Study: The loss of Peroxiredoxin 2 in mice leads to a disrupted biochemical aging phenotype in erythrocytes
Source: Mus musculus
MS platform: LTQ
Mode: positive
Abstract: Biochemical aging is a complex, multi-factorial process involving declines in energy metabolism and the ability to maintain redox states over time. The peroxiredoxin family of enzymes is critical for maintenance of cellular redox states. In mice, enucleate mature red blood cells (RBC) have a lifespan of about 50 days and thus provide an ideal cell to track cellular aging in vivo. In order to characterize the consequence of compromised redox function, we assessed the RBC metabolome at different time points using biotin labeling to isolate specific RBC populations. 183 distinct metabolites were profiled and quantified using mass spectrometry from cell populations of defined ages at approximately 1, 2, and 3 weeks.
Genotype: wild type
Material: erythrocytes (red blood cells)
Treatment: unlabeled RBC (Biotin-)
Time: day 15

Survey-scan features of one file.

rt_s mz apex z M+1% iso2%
97 169.1 1.0e5 - - -
98 152.1 9.3e4 - - -
99 182.1 1.2e5 1 18 -
100 168.1 9.3e4 - - -
100 100.2 8.0e4 - - -
100 124.1 7.2e4 - - -
107 191.1 9.5e4 1 20 -
110 232.1 6.6e4 1 26 -
111 174.1 2.2e7 1 9 1
111 347.0 6.1e5 1 29 3
111 346.3 1.7e5 - - -
111 195.9 1.1e5 - - -
112 172.3 1.2e5 - - -
112 247.1 1.0e5 1 16 -
113 166.1 2.7e5 1 21 -
116 195.1 7.4e4 - - -
119 225.9 2.0e5 1 13 -
119 212.0 1.3e5 - - -
119 231.1 9.4e4 - - -
122 220.1 1.7e5 1 12 -
124 205.1 9.2e4 1 24 -
133 210.1 1.4e7 1 13 2
133 419.0 8.4e5 1 30 6
133 418.2 2.2e5 - - -
133 209.3 1.6e6 - - -
134 298.1 1.4e5 1 22 10
134 205.1 8.7e4 - - -
136 270.0 2.5e5 1 14 6
138 130.2 8.1e5 1 10 -
138 240.1 8.2e4 1 19 -
147 445.1 7.2e4 1 21 7
149 114.1 2.4e5 1 11 -
150 314.1 2.3e5 1 14 4
155 197.0 1.5e5 - - -
156 169.1 4.1e5 - - -
156 170.1 1.0e5 - - -
156 191.1 9.7e4 - - -
156 261.1 7.8e4 1 21 -
156 168.1 8.5e4 - - -
158 185.1 9.7e6 1 10 1
158 368.8 2.0e6 1 18 3
158 201.9 1.6e6 1 11 -
158 207.1 5.8e5 1 11 -
158 390.9 4.0e5 1 19 7
158 368.0 3.8e5 - - -
158 385.6 1.8e5 1 14 4
158 457.2 8.1e4 1 40 16
158 184.3 7.0e5 - - -
158 390.0 9.0e4 - - -
158 367.2 6.9e4 - - -
161 344.1 6.9e4 1 22 -
162 358.1 1.9e5 1 17 3
163 195.9 9.8e4 - - -
164 595.9 9.2e4 1 35 -
164 593.3 7.9e4 - - -
165 200.1 4.5e7 1 10 30
165 400.7 5.0e5 1 18 15
165 398.7 5.0e5 1 41 -
165 593.7 1.6e5 - - -
171 388.2 8.2e4 1 16 -
172 402.1 1.7e5 1 20 5
176 394.5 7.8e4 - - -
177 244.0 9.6e6 1 16 -
177 246.0 8.7e6 1 10 1
177 488.6 1.5e5 1 29 -
177 490.6 7.4e4 1 19 -
179 197.1 1.1e5 - - -
179 432.2 7.6e4 1 21 6
180 195.9 1.4e5 - - -
180 446.2 1.3e5 1 24 -
182 124.1 6.7e4 - - -
186 299.1 7.3e5 1 16 11
188 490.2 9.5e4 1 22 7
190 449.6 2.5e5 1 22 2
191 234.0 6.1e6 1 11 2
191 217.1 2.2e6 1 10 2
191 454.9 6.5e5 1 26 4
191 239.1 5.5e5 1 12 -
191 449.0 1.0e5 - - -
195 442.0 8.5e4 1 44 18
195 534.2 7.8e4 1 22 9
196 327.1 2.9e5 1 17 13
202 394.4 7.3e4 - - -
204 151.1 1.0e6 1 19 -
204 173.0 8.8e4 - - -
205 150.2 1.2e5 - - -
213 199.0 3.6e6 1 15 2
213 182.1 1.5e6 1 15 2
213 204.1 6.1e5 1 17 -
213 446.9 1.0e5 - - -
213 445.9 1.0e5 - - -
213 383.9 7.0e4 1 40 -
213 198.0 1.4e7 - - -
213 181.1 5.6e6 - - -
213 203.0 1.8e6 - - -
213 180.2 6.5e5 - - -
213 136.2 2.1e5 - - -
213 377.8 1.2e5 - - -
213 360.7 1.2e5 - - -
213 377.0 1.2e5 - - -
213 378.7 9.0e4 - - -
213 580.0 8.0e4 1 42 21
214 135.1 7.2e5 - - -
214 382.8 1.5e5 - - -
214 579.0 9.5e4 - - -
214 423.1 8.5e4 - - -
214 179.2 8.1e4 - - -
214 202.1 2.2e5 - - -
214 417.2 1.0e5 - - -
214 444.9 6.9e4 - - -
214 134.2 6.8e4 - - -
218 173.0 1.1e5 - - -
219 190.0 6.7e4 - - -
222 394.5 8.1e4 - - -
226 315.9 1.2e5 1 22 -
227 150.1 1.3e5 - - -
234 361.1 1.1e5 1 20 5
235 206.1 8.1e4 - - -
236 288.2 1.9e6 1 18 3
237 102.2 3.7e5 1 9 -
237 394.5 7.8e4 - - -
251 211.9 1.6e6 1 24 4
251 195.2 3.3e5 - - -
251 217.1 1.6e5 - - -
251 196.0 1.5e5 - - -
251 254.0 7.5e4 - - -
253 278.2 9.6e6 1 20 2
253 591.0 1.1e5 1 46 -
256 666.2 2.0e5 1 30 14
258 302.2 6.9e4 1 25 -
260 314.3 6.9e4 - - -
266 169.1 8.3e4 - - -
272 149.0 6.8e4 - - -
275 226.0 1.1e6 - - -
275 227.0 3.4e5 1 15 -
275 209.1 1.6e5 - - -
275 231.1 1.1e5 - - -
275 268.0 8.1e4 - - -
275 316.3 3.8e5 1 18 -
276 390.0 2.1e5 1 38 12
276 389.0 1.3e5 - - -
276 388.2 9.8e4 - - -
276 514.1 6.6e5 1 29 10
277 331.0 2.5e5 - - -
277 332.0 1.4e5 - - -
277 314.1 1.1e5 - - -
277 332.9 8.5e4 - - -
277 315.1 7.7e4 - - -
277 336.2 7.6e4 - - -
278 268.2 8.3e4 - - -
279 615.2 2.6e5 1 37 -
281 223.0 3.2e5 1 19 -
284 585.4 7.9e4 - - -
284 594.2 9.5e4 - - -
284 738.2 8.9e4 1 38 27
284 595.2 8.3e4 1 50 20
284 548.2 6.8e4 - - -
285 603.9 1.0e5 1 55 -
285 749.2 7.3e4 1 43 -
285 611.7 1.8e5 1 62 -
285 484.2 9.4e4 1 26 6
285 621.5 1.4e5 1 64 22
285 771.2 8.3e4 1 37 -
286 629.4 2.2e5 - - -
286 630.4 1.6e5 1 56 -
286 782.1 7.9e4 - - -
286 783.2 6.8e4 - - -
286 638.2 2.6e5 1 51 -
286 634.7 1.0e5 - - -
286 528.2 6.8e4 1 30 11
287 647.1 3.5e5 1 50 26
287 643.5 1.4e5 - - -
287 640.1 1.1e5 - - -
287 542.2 1.0e5 - - -
287 793.3 1.0e5 1 67 22
287 804.2 9.0e4 1 65 -
287 655.9 3.6e5 1 32 -
287 549.5 1.5e5 - - -
287 550.4 1.3e5 1 41 -
287 815.2 1.2e5 - - -
287 171.2 8.6e4 - - -
287 188.1 7.5e4 - - -
287 664.6 3.4e5 - - -
287 657.7 1.4e5 1 35 -
287 661.2 1.3e5 1 39 -
287 826.3 1.3e5 1 41 -
287 557.7 1.1e5 - - -
287 158.2 8.0e4 - - -
287 666.3 8.0e4 - - -
288 673.5 3.4e5 1 65 -
288 564.3 2.0e5 - - -
288 565.1 1.5e5 - - -
288 848.2 1.3e5 - - -
288 679.0 1.2e5 1 65 -
288 837.1 1.0e5 1 66 -
288 666.8 9.9e4 - - -
288 691.1 3.4e5 1 61 -
288 682.3 3.4e5 - - -
288 579.1 3.1e5 - - -
288 683.2 2.7e5 - - -
